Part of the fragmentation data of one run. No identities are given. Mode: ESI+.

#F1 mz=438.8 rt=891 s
strong (>30%): 89.1 133.2 239.4
medium (5-30%): 130.2 173.5 177.3 240.4 357.5 421.8
weak (<5%): 151.2 195.3

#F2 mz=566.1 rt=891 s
strong (>30%): 281.6 282.6 299.6 309.6 310.6 327.7 566.1
medium (5-30%): 283.6 300.6 311.6 328.7
weak (<5%): 173.5 173.5 565.9 566.0

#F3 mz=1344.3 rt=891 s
strong (>30%): 173.5 495.8 496.8 551.9 552.9 664.1 665.1
medium (5-30%): 167.6 388.8 439.6 440.6 608.0 609.0 666.1 737.4 1204.7
weak (<5%): 124.0 129.3 132.7 137.5 144.4 148.8 150.4 160.9 167.0 169.0 212.3

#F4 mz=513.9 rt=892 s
strong (>30%): 89.1 133.2 173.5 327.5 328.5
medium (5-30%): 71.2 73.1 81.0 85.2 90.2 130.2 134.2 177.3 258.7 283.5 329.5 386.6 484.3 496.9 497.9 513.9
weak (<5%): 395.5 452.4

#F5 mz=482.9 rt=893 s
strong (>30%): 89.1 133.2 173.5 283.5 284.5
medium (5-30%): 71.2 90.2 109.2 130.2 134.2 177.3 178.3 195.3 239.4 313.6 327.5 466.8 467.8
weak (<5%): 101.1 267.2 327.8

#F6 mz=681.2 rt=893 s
strong (>30%): 439.6 495.8 496.8 551.9 608.0 609.0 664.1 665.1
medium (5-30%): 383.5 440.6 552.9
weak (<5%): 173.5

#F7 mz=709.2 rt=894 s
strong (>30%): 173.5 440.6 495.8 496.8 552.9 609.0 665.1 666.1
medium (5-30%): 173.5 383.5 384.5 439.6 497.8 551.9 553.9 608.0 610.0
weak (<5%): 87.9 101.2 116.0 116.0 125.2 129.2 237.5 276.6 281.5 382.9 441.7

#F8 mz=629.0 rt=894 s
strong (>30%): 629.0
medium (5-30%): 89.1 133.2 136.2 404.5 415.7 516.8 517.8 629.1
weak (<5%): 105.1 111.1 134.2 146.9 173.5 177.3 247.0 248.4 355.4 405.5 416.7 516.7 587.3 588.1 589.1

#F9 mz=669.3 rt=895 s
strong (>30%): 283.5 311.6 669.3
medium (5-30%): 173.5 284.5 312.6
weak (<5%): 82.4 90.3 118.3 129.9 202.3 263.6 342.8 555.7

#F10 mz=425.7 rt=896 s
strong (>30%): 89.1 239.4 343.5 425.7
medium (5-30%): 71.2 99.5 101.2 133.2 134.2 146.8 146.9 173.5 173.5 173.5 173.6 195.3 202.8 204.6 221.1 240.4 344.5 401.4
weak (<5%): 145.1

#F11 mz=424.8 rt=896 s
strong (>30%): 89.1 133.2 239.4 240.4 343.5
medium (5-30%): 79.9 90.2 91.8 95.2 101.2 134.2 151.2 173.5 173.5 343.5 344.5 344.8 384.5 408.7 409.7
weak (<5%): 182.1 201.0 312.2

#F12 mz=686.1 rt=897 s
strong (>30%): 173.5 686.1
medium (5-30%): 99.1 111.2 130.9 173.5 291.5 325.6 331.0 359.4 540.3 604.5
weak (<5%): 111.0 111.7 139.0 144.2 166.2 168.5 173.9 186.9 215.4 262.6

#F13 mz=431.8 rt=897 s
strong (>30%): 148.2 165.3 309.6 431.8
medium (5-30%): 105.1 147.2 149.2 166.3 310.6
weak (<5%): 67.2 84.9 96.9 104.9 119.6 159.4 173.5 175.4 288.7 309.6 310.6 414.8 431.8

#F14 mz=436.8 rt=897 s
strong (>30%): 71.2 85.2 285.6 419.8
medium (5-30%): 69.1 87.1 89.1 99.2 101.2 113.2 117.2 146.9 169.4 173.5 175.3 195.3 227.5 239.4 420.8 436.8
weak (<5%): 90.1 109.0 220.8 262.1 279.3 343.7

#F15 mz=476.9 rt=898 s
strong (>30%): 229.4
medium (5-30%): 97.2 125.2 173.5 230.4 259.4
weak (<5%): 70.1 75.9 78.8 80.9 91.2 114.2 115.6 128.5 130.2 173.5 178.0 203.3 239.5 251.0 301.6

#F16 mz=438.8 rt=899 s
strong (>30%): 173.5
medium (5-30%): 67.2 68.5 68.9 81.3 89.1 107.8 118.1 135.4 196.9 201.5 226.2 297.8 322.2 350.1 391.7 401.5

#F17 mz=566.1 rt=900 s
strong (>30%): 281.6 282.6 299.6 309.6 310.6 566.1
medium (5-30%): 173.5 283.6 300.6 311.6 327.7 328.7

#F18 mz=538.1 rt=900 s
strong (>30%): 281.6 282.6 299.6
medium (5-30%): 283.6 300.6 538.1
weak (<5%): 173.5

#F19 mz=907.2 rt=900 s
strong (>30%): 221.3 225.3 239.3 299.4 355.4 356.4 359.4 429.5 430.5 583.8 840.3
medium (5-30%): 146.9 149.2 167.2 240.3 281.3 285.3 295.2 295.4 300.4 360.4 415.4 419.4 432.5 617.4 688.8 741.4 874.5

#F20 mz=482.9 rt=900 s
strong (>30%): 89.1 133.2 283.5
medium (5-30%): 173.5 177.3 284.5 465.8 482.9
weak (<5%): 130.2 134.2 195.3 239.4 466.8

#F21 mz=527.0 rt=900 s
strong (>30%): 89.1 133.2 327.5
medium (5-30%): 173.5 177.3 328.5 509.9 527.0
weak (<5%): 87.1 90.2 130.2 134.2 173.6 221.4 239.4 283.5

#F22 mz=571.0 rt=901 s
strong (>30%): 89.1 133.2 371.6 571.0
medium (5-30%): 130.2 134.2 173.5 177.3 221.4 372.6 554.0
weak (<5%): 75.1 87.1 90.2 91.0 123.2 124.8 131.2 136.7 139.0 283.5 288.1 438.2 555.0

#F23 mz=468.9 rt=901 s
strong (>30%): 89.1 133.2 283.5
medium (5-30%): 173.5 173.5 177.3 239.4 284.5 451.8
weak (<5%): 85.2 130.2 134.2 195.3 468.9

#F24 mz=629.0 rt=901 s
strong (>30%): 629.0
medium (5-30%): 89.1 133.2 136.2 404.5 415.7 516.8 517.8
weak (<5%): 80.1 134.2 143.9 145.0 146.8 146.8 168.0 173.5 177.3 235.8 248.4 284.9 314.7 329.7 405.5 416.7 588.1 589.1 629.1

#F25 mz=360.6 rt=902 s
strong (>30%): 300.6 328.6 360.6
medium (5-30%): 80.8 173.5 301.6 329.6
weak (<5%): 70.0 88.4 97.5 112.1 114.2 130.2 140.9 192.9 195.6 326.1 360.7

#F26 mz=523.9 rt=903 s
strong (>30%): 523.9 524.1
medium (5-30%): 146.8
weak (<5%): 71.7 76.0 83.8 88.6 91.7 98.2 105.8 124.6 139.8 146.8 146.9 168.6 173.5 193.3 268.5 432.4 523.9 524.0

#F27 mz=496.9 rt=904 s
strong (>30%): 89.1 133.2 283.5
medium (5-30%): 130.2 173.5 177.3 239.4 284.5 479.9
weak (<5%): 87.1 90.2 100.4 134.2 195.3 197.4 221.4 480.9 496.9

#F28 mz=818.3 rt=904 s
strong (>30%): 592.1 593.1 818.3
medium (5-30%): 146.8 173.5 353.6 579.9 580.9 721.0 758.8
weak (<5%): 90.3 91.1 112.5 144.1 162.7 173.5 173.6 201.0 221.5 234.7 470.8

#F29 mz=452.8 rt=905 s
strong (>30%): 89.1 133.2 239.4
medium (5-30%): 173.5 177.3 240.4
weak (<5%): 130.2 151.2 195.3 197.4 435.8

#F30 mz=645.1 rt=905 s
strong (>30%): 89.1 133.2 173.5 459.7 645.1
medium (5-30%): 87.1 99.1 104.3 109.8 127.1 131.2 135.3 173.6 177.3 203.8 290.3 472.6 519.5
weak (<5%): 101.5

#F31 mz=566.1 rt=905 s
strong (>30%): 281.6 282.6 299.6 309.6 310.6 327.7 566.1
medium (5-30%): 283.6 300.6 311.6 328.7
weak (<5%): 173.5

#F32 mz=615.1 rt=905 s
strong (>30%): 89.1 133.2 173.5 415.7 615.1
medium (5-30%): 90.2 134.2 173.5 177.3 416.7
weak (<5%): 85.6 107.6 110.5 168.2 177.3 194.3 221.4 306.2 355.1 355.6 371.6 585.5 598.1

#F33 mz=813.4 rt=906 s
strong (>30%): 313.6 314.6 552.1
medium (5-30%): 239.5 465.7 539.8 540.8 553.1
weak (<5%): 95.2 146.8 173.5 257.5 466.7

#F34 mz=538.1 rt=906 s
strong (>30%): 281.6 282.6 299.6
medium (5-30%): 283.6 300.6 538.1
weak (<5%): 173.5

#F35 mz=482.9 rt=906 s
strong (>30%): 89.1 133.2 283.5
medium (5-30%): 177.3 284.5 465.8 482.9
weak (<5%): 90.2 134.2 195.3 239.4

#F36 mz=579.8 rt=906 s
strong (>30%): 173.5 310.6 503.7 579.8
medium (5-30%): 207.0 223.1 241.0 282.6 295.6 295.6 296.6 313.6 314.3 323.6 323.7 324.6 324.6 341.7 504.7 535.8 536.8 576.4 580.0 580.1 580.2
weak (<5%): 129.7 325.5 375.7

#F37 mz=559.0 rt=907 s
strong (>30%): 155.2 173.5 179.3 211.3 299.6 313.6
medium (5-30%): 81.1 81.2 89.1 95.2 104.0 119.9 133.2 133.2 137.2 137.2 197.3 204.8 261.8 263.5 270.7 281.5 314.6 453.9 496.6 509.9

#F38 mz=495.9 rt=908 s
strong (>30%): 89.1 133.2 283.5
medium (5-30%): 173.5 177.3 303.6 361.6 363.6 364.7 385.7 399.7 427.7 445.8 477.8 479.9 495.9
weak (<5%): 109.2 130.2 173.5 239.4 259.5 273.5 313.8 367.7 395.7 400.7 417.8 446.8

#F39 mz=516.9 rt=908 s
strong (>30%): 173.5 173.5 307.4 313.6 327.6 355.6 356.6 363.5
medium (5-30%): 83.2 88.2 107.2 113.8 127.2 161.8 187.0 243.4 251.3 261.1 346.5 401.0 419.6

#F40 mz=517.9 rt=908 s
strong (>30%): 173.5 517.9
medium (5-30%): 72.7 89.1 100.5 111.2 115.3 116.0 151.2 184.6 227.4 253.6 267.5 313.6 322.2 328.6 356.6 417.2 435.6 467.7

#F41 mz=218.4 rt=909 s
strong (>30%): 218.4
medium (5-30%): 70.1 88.2 106.2 173.5 200.4
weak (<5%): 57.1 58.2 71.2 74.0 75.2 102.2 105.0 106.5 118.2 168.0 189.6 211.5 214.4

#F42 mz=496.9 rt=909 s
strong (>30%): 89.1 133.2 283.5
medium (5-30%): 130.2 173.5 173.5 177.3 284.5 479.9 496.9
weak (<5%): 71.2 90.3 134.2 195.3 197.4 239.4 250.9 268.1

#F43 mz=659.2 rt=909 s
strong (>30%): 89.1 133.2 459.7 659.2
medium (5-30%): 87.1 94.6 134.0 134.2 138.0 146.8 146.8 146.9 146.9 173.5 173.5 177.3 218.9 221.4 276.9 460.7 516.9
weak (<5%): 83.4 87.1 114.9 157.6 202.3 213.3 252.0

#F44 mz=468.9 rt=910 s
strong (>30%): 89.1 133.2 283.5
medium (5-30%): 130.2 173.5 173.5 177.3 195.3 239.4 284.5 451.8
weak (<5%): 81.2 126.3 163.0 178.3 240.4 426.8 452.8 468.9

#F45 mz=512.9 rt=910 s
strong (>30%): 89.1 133.2 327.5
medium (5-30%): 173.5 177.3 283.5 328.5 495.9 496.9 512.9
weak (<5%): 71.2 84.3 85.0 87.1 130.2 134.2 161.3 173.5 195.3 239.4 315.9 432.4 433.3

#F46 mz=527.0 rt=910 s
strong (>30%): 89.1 133.2 327.5
medium (5-30%): 130.2 173.5 173.5 177.3 283.5 328.5 527.0
weak (<5%): 71.2 90.2 134.2 221.4 239.4 509.9 510.9

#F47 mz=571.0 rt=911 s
strong (>30%): 89.1 133.2 371.6
medium (5-30%): 134.2 173.5 177.3 283.5 327.5 372.6 571.0
weak (<5%): 90.2 130.2 131.2 165.8 173.5 173.5 221.4 239.4 239.9 402.5 554.0 566.2

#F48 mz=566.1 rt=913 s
strong (>30%): 281.6 282.6 299.6 309.6 310.6 327.7 566.1
medium (5-30%): 283.6 300.6 311.6 328.7
weak (<5%): 548.1

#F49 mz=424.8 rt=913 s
strong (>30%): 89.1 133.2 239.4
medium (5-30%): 173.5 177.3 195.3 240.4 343.5 407.7
weak (<5%): 151.2 170.3 187.4 239.4 282.6 357.5 424.6

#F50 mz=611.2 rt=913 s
strong (>30%): 282.6 310.6 566.1 567.1
medium (5-30%): 173.5 281.6 283.6 299.6 300.6 309.6 311.6 327.7
weak (<5%): 77.8 108.1 138.0 150.7 200.9 212.9 214.4 239.3 272.3 328.7 356.4 404.7 414.9 565.1

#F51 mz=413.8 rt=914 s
strong (>30%): 173.3 173.5 191.3 395.7 413.8
medium (5-30%): 97.2 175.3 192.3 213.3 215.4 227.4 241.4 308.6 396.7 413.7
weak (<5%): 87.5 101.2 123.2 137.8 177.1 182.5 275.3 291.3 339.1 381.4 392.9

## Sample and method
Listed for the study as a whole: Synechococcus, environmental samples
MS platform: Orbitrap ID-X
Method: Orbitrap ID-X, positive mode, MS2
Extract: PPL solid-phase extraction
Dataset: DOM Interlab-LCMS 2021 - lab13
Repository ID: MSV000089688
